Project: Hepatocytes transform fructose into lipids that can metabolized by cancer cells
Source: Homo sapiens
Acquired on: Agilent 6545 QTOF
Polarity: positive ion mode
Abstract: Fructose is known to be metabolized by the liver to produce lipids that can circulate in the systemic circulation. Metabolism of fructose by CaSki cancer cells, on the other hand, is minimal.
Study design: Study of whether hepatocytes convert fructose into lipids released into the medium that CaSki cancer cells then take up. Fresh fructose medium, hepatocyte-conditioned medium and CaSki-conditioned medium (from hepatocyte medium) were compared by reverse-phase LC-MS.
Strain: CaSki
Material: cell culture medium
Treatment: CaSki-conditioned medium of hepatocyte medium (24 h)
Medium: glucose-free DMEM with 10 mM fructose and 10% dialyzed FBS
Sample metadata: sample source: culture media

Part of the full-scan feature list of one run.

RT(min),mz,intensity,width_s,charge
4.05,764.8,2.6e2,4,-
4.07,1496.6,3.5e2,38,-
4.07,1166.7,3.0e2,5,-
4.08,848.5,3.5e2,15,-
4.08,401.3,3.0e2,4,-
4.09,610.8,3.2e2,10,-
4.11,760.5,3.6e2,19,-
4.11,422.4,3.3e2,5,-
4.12,814.8,2.6e2,4,-
4.12,1474.7,4.3e2,20,-
4.12,892.5,2.9e2,8,-
4.13,390.9,2.5e2,3,-
4.14,804.5,3.7e2,28,-
4.14,484.4,3.2e2,5,-
4.15,353.3,3.3e2,6,-
4.16,716.4,3.2e2,5,-
4.16,1342.7,3.2e2,5,-
4.16,447.2,3.1e2,6,-
4.17,786.8,2.7e2,9,-
4.22,521.3,2.4e2,3,-
4.26,390.9,3.4e2,3,-
4.27,764.8,2.9e2,3,-
4.32,566.8,2.5e2,6,-
4.34,311.2,4.0e2,4,-
4.36,716.4,2.8e2,6,-
4.37,284.3,4.8e2,8,-
4.41,638.8,3.1e2,5,-
4.41,764.8,2.7e2,5,-
4.42,543.5,3.3e2,5,-
4.43,283.3,5.5e2,24,-
4.45,766.5,4.6e2,9,-
4.46,394.3,3.6e2,8,-
4.46,412.9,4.3e2,114,-
4.46,354.3,3.6e2,7,-
4.47,688.5,3.7e2,6,-
4.47,760.5,3.6e2,5,-
4.47,1166.7,2.9e2,8,-
4.51,722.5,5.7e2,12,-
4.51,459.5,3.5e2,5,-
4.51,265.3,3.1e2,5,-
4.51,1342.7,2.7e2,8,-
4.52,638.8,3.2e2,3,-
4.54,290.2,4.6e2,5,-
4.55,716.4,3.5e2,7,-
4.55,487.4,3.1e2,6,-
4.56,814.8,3.3e2,8,-
4.56,286.3,3.8e2,10,-
4.58,573.9,3.5e2,3,-
4.59,704.9,3.1e2,4,-
4.59,892.5,3.0e2,10,-
4.61,610.8,2.6e2,6,-
4.61,491.2,5.7e2,9,-
4.62,228.2,3.8e2,6,-
4.62,679.5,3.1e2,7,-
4.63,533.3,4.7e2,7,-
4.64,562.3,5.8e2,10,-
4.66,656.3,3.2e2,7,-
4.66,1078.8,3.3e2,6,-
4.70,1342.7,3.0e2,14,-
4.70,635.5,3.0e2,7,-
4.71,814.8,3.3e2,9,-
4.71,638.8,3.7e2,2,-
4.73,279.3,5.7e2,7,-
4.73,557.4,4.0e2,11,-
4.73,1166.7,3.5e2,6,-
4.75,892.5,3.5e2,10,-
4.78,572.4,3.2e2,9,-
4.80,588.8,3.5e2,4,-
4.80,399.4,3.4e2,7,-
4.80,1496.6,3.3e2,12,-
4.81,638.8,3.2e2,9,-
4.83,501.4,3.9e2,16,-
4.84,515.4,4.0e2,7,-
4.84,565.4,3.1e2,3,-
4.85,1276.7,3.1e2,14,-
4.85,1474.7,2.7e2,5,-
4.88,563.6,3.6e2,5,-
4.88,469.4,3.4e2,9,-
4.88,214.9,2.4e2,2,-
4.90,547.4,3.3e2,4,-
4.94,610.8,3.0e2,4,-
4.95,588.8,3.4e2,6,-
4.95,566.8,2.7e2,3,-
5.00,515.4,4.4e2,12,-
5.04,814.8,3.4e2,18,-
5.04,908.6,3.2e2,12,-
5.04,214.9,3.0e2,5,-
5.05,458.3,4.7e2,6,-
5.06,588.8,3.5e2,6,-
5.08,390.9,3.0e2,3,-
5.08,672.4,2.5e2,5,-
5.09,892.5,4.0e2,15,-
5.09,1276.7,3.9e2,11,-
5.09,528.4,3.0e2,5,-
5.10,286.3,4.1e2,8,-
5.10,257.3,3.6e2,14,-
5.11,864.5,3.6e2,13,-
5.13,990.7,4.3e2,78,-
5.13,515.4,3.2e2,11,-
5.14,1496.6,2.9e2,16,-
5.19,484.4,3.6e2,5,-
5.19,572.4,3.1e2,9,-
5.22,1276.7,3.7e2,4,-
5.22,820.5,3.6e2,7,-
5.23,380.3,4.1e2,14,-
5.23,1342.7,2.9e2,3,-
5.24,528.4,2.9e2,5,-
5.25,390.9,3.9e2,36,-
5.27,672.4,4.1e2,5,-
5.29,214.9,4.4e2,9,-
5.29,484.4,2.9e2,3,-
5.29,1518.6,2.6e2,4,-
5.31,902.8,4.6e2,19,-
5.33,600.5,4.0e2,9,-
5.34,702.5,3.5e2,11,-
5.34,776.5,2.9e2,5,-
5.38,528.4,3.3e2,13,-
5.40,572.4,2.5e2,4,-
5.41,484.4,3.3e2,5,-
5.42,257.3,3.2e2,3,-
5.42,434.8,3.0e2,5,-
5.43,556.4,4.9e2,10,-
5.43,616.5,2.8e2,6,-
5.47,936.6,2.6e2,5,-
5.48,902.8,2.9e2,10,-
5.48,1078.8,2.6e2,4,-
5.48,1276.7,2.9e2,3,-
5.50,501.4,3.5e2,16,-
5.52,571.5,3.8e2,16,-
5.53,214.9,4.0e2,8,-
5.53,610.8,3.7e2,4,-
5.53,236.9,3.2e2,3,-
5.56,462.8,3.1e2,5,-
5.58,1166.7,3.7e2,29,-
5.59,660.5,2.5e2,2,-
5.63,501.4,3.6e2,22,-
5.63,521.3,3.0e2,4,-
5.64,468.4,5.5e2,11,-
5.64,588.8,3.7e2,14,-
5.64,936.6,2.8e2,8,-
5.65,616.5,3.5e2,7,-
5.69,484.4,3.7e2,4,-
5.70,820.5,3.5e2,3,-
5.72,515.4,4.3e2,36,-
5.73,610.8,3.1e2,4,-
5.74,483.4,3.4e2,8,-
5.75,556.4,3.7e2,3,-
5.75,424.4,3.3e2,3,-
5.75,908.6,3.2e2,5,-
5.76,286.3,4.8e2,7,-
5.76,336.3,4.7e2,14,-
5.76,440.4,3.2e2,5,-
5.76,543.3,2.7e2,4,-
5.80,572.4,3.5e2,20,-
5.80,322.2,2.6e2,4,-
5.81,293.3,5.2e2,10,-
5.81,315.2,3.8e2,5,-
5.82,512.4,4.3e2,6,-
5.83,528.4,3.4e2,19,-
5.83,616.5,3.3e2,12,-
5.85,848.5,5.0e2,203,-
5.85,902.8,3.4e2,4,-
5.85,632.8,2.8e2,5,-
5.88,483.4,4.2e2,2,-
5.88,1342.7,3.1e2,20,-
5.92,936.6,3.6e2,8,-
5.92,390.9,3.4e2,7,-
5.93,864.5,2.8e2,17,-
5.94,394.4,5.3e2,28,-
5.95,716.4,4.9e2,197,-
5.96,468.4,5.0e2,7,-
5.96,434.8,3.6e2,10,-
5.96,660.5,3.5e2,3,-
5.98,357.4,4.7e2,13,-
5.98,672.4,3.1e2,4,-
5.99,952.6,2.6e2,10,-
6.03,321.2,4.3e2,5,-
6.03,214.9,3.7e2,4,-
6.05,424.4,4.2e2,5,-
6.05,543.3,3.0e2,3,-
6.10,310.3,5.7e2,16,-
6.12,434.8,3.1e2,11,-
6.14,515.4,3.1e2,8,-
6.14,836.8,2.3e2,4,-
6.15,572.4,3.9e2,4,-
6.15,864.5,3.4e2,9,-
6.15,440.4,2.7e2,6,-
6.16,660.5,2.6e2,4,-
6.16,616.5,4.4e2,18,-
6.16,820.5,3.3e2,17,-
6.17,462.8,3.8e2,3,-
6.17,678.5,3.3e2,8,-
6.18,528.4,3.7e2,11,-
6.18,380.3,3.7e2,6,-
6.18,363.3,3.7e2,4,-
6.18,936.6,3.0e2,3,-
6.19,377.3,3.1e2,15,-
6.20,658.5,3.7e2,10,-
6.21,990.7,4.8e2,270,-
6.21,484.4,3.5e2,7,-
6.22,376.3,5.4e2,9,-
6.22,804.5,5.3e2,106,-
6.22,501.4,3.6e2,7,-
6.22,572.4,3.1e2,15,-
6.23,441.4,5.6e2,8,-
6.24,298.3,3.4e2,5,-
6.24,565.4,3.4e2,3,-
6.25,214.9,3.4e2,12,-
6.25,786.8,2.8e2,7,-
6.26,678.5,3.1e2,6,-
6.28,515.4,3.6e2,4,-
6.28,1012.7,3.2e2,8,-
6.29,1342.7,3.5e2,15,-
6.29,936.6,2.8e2,4,-
6.30,528.4,4.0e2,7,-
6.31,672.4,2.5e2,7,-
6.31,820.5,3.3e2,5,-
6.31,864.5,3.2e2,4,-
6.35,489.2,3.5e2,5,-
6.35,952.6,2.6e2,5,-
6.36,936.6,2.6e2,3,-
6.38,321.2,4.1e2,4,-
6.38,511.2,3.3e2,5,-
6.38,412.9,3.2e2,6,-
6.39,1342.7,2.9e2,5,-
6.40,430.4,3.3e2,4,-
6.40,902.8,3.3e2,11,-
6.40,264.9,2.9e2,3,-
6.43,614.5,5.3e2,13,-
6.43,1166.7,4.0e2,90,-
6.43,515.4,3.4e2,6,-
6.45,1012.7,2.7e2,7,-
6.45,722.5,2.7e2,4,-
6.46,1298.7,3.0e2,8,-
6.47,820.5,3.8e2,24,-
6.47,390.9,2.9e2,3,-
6.48,257.3,3.4e2,18,-
6.49,528.9,5.5e2,14,-
6.49,425.2,3.3e2,5,-
6.50,616.5,2.9e2,7,-
6.50,672.4,3.2e2,5,-
6.51,434.8,4.0e2,10,-
6.51,952.6,2.8e2,8,-
6.52,439.4,5.4e2,8,-
6.52,864.5,4.2e2,25,-
6.52,237.0,3.6e2,6,-
6.53,776.5,3.1e2,4,-
6.55,486.3,3.8e2,5,-
6.62,1012.7,2.7e2,4,-
6.63,672.4,2.9e2,4,-
6.64,610.8,3.5e2,19,-
6.67,908.6,3.9e2,50,-
6.68,1012.7,2.5e2,5,-
6.69,264.9,3.7e2,17,-
6.69,786.8,2.6e2,4,-
6.70,760.5,5.2e2,187,-
6.70,660.5,3.4e2,7,-
6.72,257.3,3.1e2,5,-
6.73,293.3,4.6e2,6,-
6.73,565.4,4.0e2,7,-
6.73,214.9,3.2e2,4,-
6.73,369.4,2.9e2,4,-
6.73,515.4,2.9e2,12,-
6.77,892.5,4.4e2,95,-
6.78,528.4,3.1e2,2,-
6.79,572.4,3.8e2,6,-
6.79,321.2,3.7e2,3,-
6.82,512.3,2.3e2,3,-
6.83,484.4,3.9e2,4,-
6.84,498.3,4.3e2,7,-
6.85,952.6,3.0e2,10,-
6.86,214.9,2.7e2,4,-
6.89,616.5,3.7e2,13,-
6.90,438.4,5.6e2,17,-
6.90,1320.7,3.4e2,7,-
6.91,1100.8,4.0e2,4,-
6.92,264.9,3.6e2,12,-
6.92,610.8,3.3e2,7,-
6.93,1012.7,3.6e2,6,-
6.95,776.5,3.4e2,8,-
6.95,501.4,3.3e2,5,-
6.96,528.9,3.8e2,18,-
6.96,952.6,2.9e2,6,-
6.97,257.3,4.6e2,20,-
6.97,892.5,4.0e2,23,-
6.97,1342.7,3.2e2,8,-
6.99,672.4,3.3e2,24,-
7.00,678.5,2.9e2,6,-
7.00,484.4,2.7e2,5,-
7.04,528.4,3.4e2,14,-
7.04,908.6,3.1e2,4,-
7.06,936.6,2.2e2,3,-
7.07,660.6,3.3e2,3,-
7.08,434.8,3.2e2,11,-
7.08,214.9,3.5e2,18,-
7.15,588.8,3.2e2,17,-
7.17,610.8,4.0e2,24,-
7.18,936.6,2.9e2,5,-
7.20,660.7,2.8e2,7,-
7.22,572.4,3.1e2,6,-
7.28,372.4,3.7e2,8,-
7.28,390.9,3.4e2,28,-
7.28,1320.7,3.2e2,7,-
7.28,632.8,2.8e2,6,-
7.29,836.8,3.1e2,8,-
7.29,528.9,3.0e2,8,-
7.29,616.5,2.8e2,3,-
7.31,528.4,3.5e2,11,-
7.31,1012.7,3.3e2,11,-
7.33,1100.8,2.9e2,5,-
7.34,786.8,2.4e2,4,-
7.35,776.5,3.3e2,5,-
7.36,264.9,4.0e2,19,-
7.39,696.4,3.0e2,4,-
7.40,683.4,3.9e2,3,-
7.40,484.4,3.2e2,4,-
7.40,660.5,2.6e2,4,-
7.40,952.6,2.5e2,3,-
7.41,572.4,3.2e2,5,-
7.42,697.3,4.6e2,6,-
7.43,462.8,4.6e2,74,-
7.44,672.4,3.0e2,3,-
7.45,214.9,3.7e2,5,-
7.45,660.8,2.8e2,3,-
7.51,257.3,5.0e2,3,-
7.51,864.5,2.8e2,2,-
7.52,473.4,2.7e2,3,-
7.53,952.6,2.9e2,6,-
7.54,1100.8,3.1e2,16,-
7.54,908.6,2.8e2,5,-
7.54,776.5,2.4e2,2,-
7.56,572.4,3.5e2,5,-
7.56,584.5,3.2e2,4,-
7.56,672.4,3.0e2,9,-
7.57,214.9,3.3e2,13,-
7.57,434.8,3.1e2,8,-
7.60,616.5,3.6e2,23,-
7.61,236.9,3.0e2,4,-
7.62,820.5,2.7e2,3,-
7.63,1320.7,3.6e2,3,-
7.64,473.4,3.6e2,13,-
7.64,588.8,3.4e2,8,-
7.64,610.8,3.4e2,25,-
7.65,864.5,2.7e2,6,-
7.66,528.4,2.7e2,5,-
7.67,430.4,4.6e2,6,-
7.68,540.4,4.1e2,8,-
7.69,1166.7,3.7e2,35,-
7.69,908.6,3.1e2,5,-
7.69,632.8,3.1e2,5,-
7.71,484.4,4.0e2,30,-
7.71,584.5,2.8e2,3,-
7.72,864.5,3.6e2,9,-
7.72,820.5,3.2e2,8,-
7.73,257.3,3.9e2,10,-
7.75,836.8,3.0e2,6,-
7.79,760.5,3.9e2,4,-
7.79,1320.7,3.0e2,4,-
7.81,1342.7,2.9e2,8,-
7.81,528.4,3.9e2,10,-
7.81,390.9,3.2e2,10,-
7.81,1012.7,3.1e2,8,-
7.82,908.6,2.7e2,3,-
7.83,496.4,3.8e2,16,-
7.85,257.3,3.8e2,2,-
7.86,588.8,3.8e2,6,-
7.86,540.4,3.7e2,6,-
7.87,284.3,3.7e2,4,-
7.87,632.8,3.4e2,10,-
7.88,660.7,3.8e2,3,-
7.88,820.5,2.7e2,3,-
7.89,660.7,3.4e2,13,-
7.89,236.9,2.9e2,7,-
7.91,936.6,2.9e2,4,-
7.91,1320.7,2.6e2,8,-
7.92,864.5,3.0e2,4,-
7.93,908.6,2.8e2,4,-
7.96,572.4,2.9e2,2,-
7.97,452.4,4.5e2,5,-
7.97,672.4,3.0e2,6,-
7.99,836.8,3.8e2,9,-
7.99,610.8,3.7e2,17,-
8.01,864.5,3.0e2,3,-
8.01,456.8,2.5e2,6,-
8.06,236.9,3.4e2,4,-
8.07,336.3,5.3e2,8,-
8.08,376.3,5.8e2,6,-
8.08,473.4,3.9e2,25,-
8.09,660.8,3.7e2,15,-
8.09,455.5,3.3e2,5,-
8.11,214.9,4.6e2,35,-
8.12,864.5,3.1e2,4,-
8.13,484.4,3.4e2,6,-
8.14,908.6,3.2e2,6,-
8.15,1342.7,2.6e2,11,-
8.16,616.5,3.3e2,7,-
8.19,412.9,4.3e2,37,-
8.19,572.4,4.0e2,14,-
8.20,892.5,3.4e2,23,-
8.20,672.4,2.9e2,5,-
